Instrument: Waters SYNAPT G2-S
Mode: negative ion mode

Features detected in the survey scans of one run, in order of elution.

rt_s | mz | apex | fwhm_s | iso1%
81 | 283.164 | 8.2e3 | 13 | 14
81 | 361.107 | 1.4e3 | 8 | 20
81 | 487.125 | 1.3e3 | 19 | -
82 | 198.075 | 8.7e3 | 19 | 9
82 | 260.045 | 3.2e3 | 24 | 18
82 | 419.139 | 1.3e3 | 19 | -
82 | 188.046 | 9.8e2 | 18 | -
83 | 266.063 | 1.1e3 | 20 | -
86 | 156.067 | 4.9e3 | 11 | 9
86 | 345.134 | 1.4e3 | 13 | -
86 | 309.143 | 1.4e3 | 9 | -
86 | 383.119 | 1.2e3 | 9 | -
86 | 402.037 | 1.2e3 | 21 | -
86 | 224.055 | 9.7e2 | 13 | -
94 | 335.061 | 5.4e3 | 7 | 17
94 | 420.149 | 3.1e3 | 6 | 29
94 | 135.031 | 2.1e3 | 9 | -
94 | 334.050 | 1.5e3 | 23 | -
94 | 557.133 | 1.2e3 | 5 | 30
94 | 488.136 | 1.0e3 | 5 | -
95 | 283.068 | 2.3e3 | 8 | 16
98 | 282.085 | 3.0e3 | 7 | 17
99 | 273.098 | 1.7e3 | 7 | 18
99 | 217.120 | 9.9e2 | 10 | -
101 | 182.046 | 4.7e3 | 10 | 13
101 | 138.056 | 3.5e3 | 9 | 8
106 | 144.046 | 3.7e3 | 18 | 18
106 | 188.036 | 1.2e3 | 17 | -
107 | 194.906 | 1.0e3 | 62 | -
110 | 251.079 | 2.8e3 | 8 | -
110 | 187.109 | 1.8e3 | 24 | -
117 | 130.966 | 1.4e3 | 146 | -
118 | 190.051 | 3.3e3 | 10 | 13
118 | 217.119 | 1.1e3 | 7 | -
118 | 289.885 | 9.7e2 | 148 | -
120 | 384.935 | 1.1e3 | 57 | -
120 | 257.078 | 1.0e3 | 9 | -
121 | 310.931 | 1.0e3 | 55 | -
123 | 243.880 | 1.7e3 | 151 | -
124 | 248.961 | 3.1e3 | 132 | -
